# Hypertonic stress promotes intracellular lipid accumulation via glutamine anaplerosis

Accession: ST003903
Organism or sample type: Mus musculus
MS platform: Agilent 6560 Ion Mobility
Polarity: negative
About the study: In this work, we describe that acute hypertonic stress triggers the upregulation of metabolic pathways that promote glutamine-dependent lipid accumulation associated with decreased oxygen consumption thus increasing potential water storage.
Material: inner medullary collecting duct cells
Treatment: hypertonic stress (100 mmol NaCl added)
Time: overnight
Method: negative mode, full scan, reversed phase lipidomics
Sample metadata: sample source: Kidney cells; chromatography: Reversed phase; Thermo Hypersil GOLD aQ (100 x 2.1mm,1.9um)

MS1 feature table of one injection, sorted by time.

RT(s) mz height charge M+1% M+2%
200 289.007 9.6e3 - - -
200 377.005 9.4e3 - - -
200 313.004 8.9e3 - - -
200 347.008 7.6e3 - - -
201 401.008 1.3e4 - - -
201 323.010 1.2e4 - - -
201 317.002 1.1e4 - - -
201 349.008 8.7e3 - - -
202 469.018 1.3e4 - - -
202 483.016 1.2e4 - - -
202 369.003 1.2e4 - - -
202 331.002 1.1e4 - - -
202 387.011 1.1e4 - - -
202 298.999 9.8e3 - - -
202 264.993 9.8e3 - - -
202 365.011 9.7e3 - - -
202 274.997 9.2e3 - - -
202 295.001 8.3e3 - - -
203 449.014 1.1e4 - - -
203 411.011 9.8e3 - - -
203 273.008 8.1e3 - - -
204 405.014 1.3e4 - - -
204 453.012 1.2e4 - - -
204 551.024 1.1e4 - - -
204 381.008 1.1e4 - - -
204 371.008 9.9e3 - - -
205 537.019 1.2e4 - - -
205 579.025 1.1e4 - - -
205 435.011 1.1e4 - - -
205 427.012 1.0e4 - - -
205 276.995 1.0e4 - - -
205 245.001 8.5e3 - - -
206 243.160 1.3e4 - - -
206 419.011 1.2e4 - - -
206 439.010 1.2e4 - - -
206 495.018 1.1e4 - - -
206 517.017 1.1e4 - - -
206 389.007 1.1e4 - - -
206 583.027 1.0e4 1 29 -
206 301.004 9.9e3 - - -
206 329.004 9.5e3 - - -
206 539.022 8.8e3 - - -
206 236.997 8.5e3 - - -
207 487.017 1.3e4 - - -
207 587.023 1.2e4 - - -
207 519.020 1.2e4 - - -
207 503.016 1.2e4 - - -
207 417.010 1.1e4 - - -
207 529.023 1.1e4 - - -
207 447.015 1.0e4 - - -
207 333.008 9.9e3 - - -
207 304.997 9.5e3 - - -
207 353.006 9.3e3 - - -
207 272.997 7.8e3 - - -
208 547.022 1.2e4 - - -
208 569.023 1.2e4 - - -
208 601.027 1.2e4 1 34 -
208 613.026 1.0e4 - - -
208 693.035 1.0e4 1 38 -
208 657.034 9.7e3 - - -
208 457.013 9.5e3 - - -
208 407.007 8.8e3 - - -
209 319.001 1.3e4 - - -
209 413.010 1.2e4 - - -
209 463.015 1.1e4 - - -
209 633.030 1.1e4 - - -
209 615.028 1.0e4 - - -
209 431.009 9.7e3 - - -
209 336.999 9.7e3 - - -
209 589.028 9.3e3 - - -
209 315.002 7.9e3 - - -
210 351.006 1.2e4 - - -
210 629.028 1.1e4 - - -
210 415.013 1.1e4 - - -
210 387.012 1.0e4 - - -
210 385.010 1.0e4 - - -
210 595.025 1.0e4 - - -
210 707.038 9.8e3 - - -
210 543.024 9.6e3 - - -
210 507.020 9.3e3 - - -
210 689.037 8.7e3 - - -
211 433.012 1.3e4 - - -
211 437.016 1.2e4 - - -
211 375.001 1.0e4 - - -
211 691.035 9.6e3 - - -
211 705.037 9.4e3 - - -
211 429.013 9.2e3 - - -
211 492.317 9.1e3 - - -
212 597.025 1.2e4 - - -
212 497.019 1.2e4 - - -
212 661.033 1.1e4 - - -
212 473.012 1.1e4 - - -
212 451.013 1.1e4 - - -
212 527.021 1.1e4 - - -
212 555.020 1.1e4 - - -
212 513.019 1.0e4 - - -
212 643.032 1.0e4 - - -
212 673.035 9.8e3 - - -
212 501.016 9.7e3 - - -
212 403.011 9.3e3 - - -
212 671.035 8.5e3 - - -
212 667.033 8.2e3 - - -
212 273.015 7.8e3 - - -
212 809.045 7.7e3 - - -
213 421.011 1.1e4 - - -
213 627.029 1.1e4 1 32 -
213 286.998 1.1e4 - - -
213 485.014 1.1e4 - - -
213 509.019 1.0e4 - - -
213 489.015 9.9e3 - - -
213 337.004 9.5e3 - - -
213 459.015 9.3e3 - - -
213 687.035 9.2e3 - - -
213 345.006 9.1e3 - - -
213 367.009 8.8e3 - - -
213 799.046 7.9e3 - - -
214 637.029 1.1e4 - - -
214 445.013 1.0e4 - - -
214 559.024 1.0e4 - - -
214 641.031 1.0e4 - - -
214 715.037 9.6e3 - - -
214 397.009 9.5e3 - - -
214 631.027 9.5e3 - - -
214 617.027 9.1e3 - - -
214 681.033 8.6e3 - - -
214 747.040 8.6e3 - - -
214 807.044 8.3e3 - - -
214 635.033 8.0e3 - - -
214 347.003 8.0e3 - - -
214 793.044 7.8e3 - - -
214 763.042 7.7e3 - - -
215 471.013 1.2e4 - - -
215 619.026 1.1e4 - - -
215 535.020 1.1e4 - - -
215 593.028 1.0e4 - - -
215 479.019 1.0e4 - - -
215 665.033 1.0e4 - - -
215 677.032 9.8e3 - - -
215 443.013 9.8e3 - - -
215 647.030 9.7e3 - - -
215 663.031 9.7e3 - - -
215 305.005 9.6e3 - - -
215 521.019 9.6e3 - - -
215 571.025 8.8e3 - - -
215 349.005 8.5e3 - - -
215 717.039 8.4e3 - - -
215 343.004 8.3e3 - - -
215 777.042 8.3e3 - - -
216 505.015 1.3e4 - - -
216 679.033 1.1e4 - - -
216 399.010 1.1e4 - - -
216 549.021 1.1e4 - - -
216 545.022 1.1e4 - - -
216 725.037 1.0e4 - - -
216 567.022 9.8e3 - - -
216 276.995 9.7e3 - - -
216 729.039 9.5e3 - - -
216 575.026 9.0e3 - - -
216 409.008 8.9e3 - - -
216 425.010 8.7e3 - - -
216 244.984 7.5e3 - - -
216 881.053 7.4e3 - - -
217 257.176 1.3e4 - - -
217 511.020 1.1e4 - - -
217 441.009 1.0e4 - - -
217 533.020 1.0e4 - - -
217 369.005 1.0e4 - - -
217 711.035 1.0e4 - - -
217 493.019 9.7e3 - - -
217 651.030 9.6e3 - - -
217 393.008 9.3e3 - - -
217 623.029 9.3e3 - - -
217 324.999 9.3e3 - - -
217 659.032 9.0e3 - - -
217 741.039 8.4e3 - - -
217 749.042 7.9e3 - - -
217 803.046 7.8e3 - - -
218 383.009 1.2e4 - - -
218 611.029 1.1e4 - - -
218 379.007 1.0e4 - - -
218 361.008 9.8e3 - - -
218 743.039 9.8e3 - - -
218 475.016 9.7e3 - - -
218 733.038 9.5e3 - - -
218 395.009 9.5e3 - - -
218 585.024 9.5e3 - - -
218 557.024 9.4e3 - - -
218 607.029 9.4e3 - - -
218 765.041 9.3e3 - - -
218 739.040 9.1e3 - - -
218 461.016 9.1e3 - - -
218 773.042 8.8e3 - - -
218 621.031 8.8e3 - - -
218 363.005 8.7e3 - - -
218 783.044 8.6e3 - - -
218 775.043 8.5e3 - - -
218 787.044 8.2e3 - - -
218 699.036 8.2e3 - - -
218 867.052 7.7e3 - - -
218 293.176 7.7e3 - - -
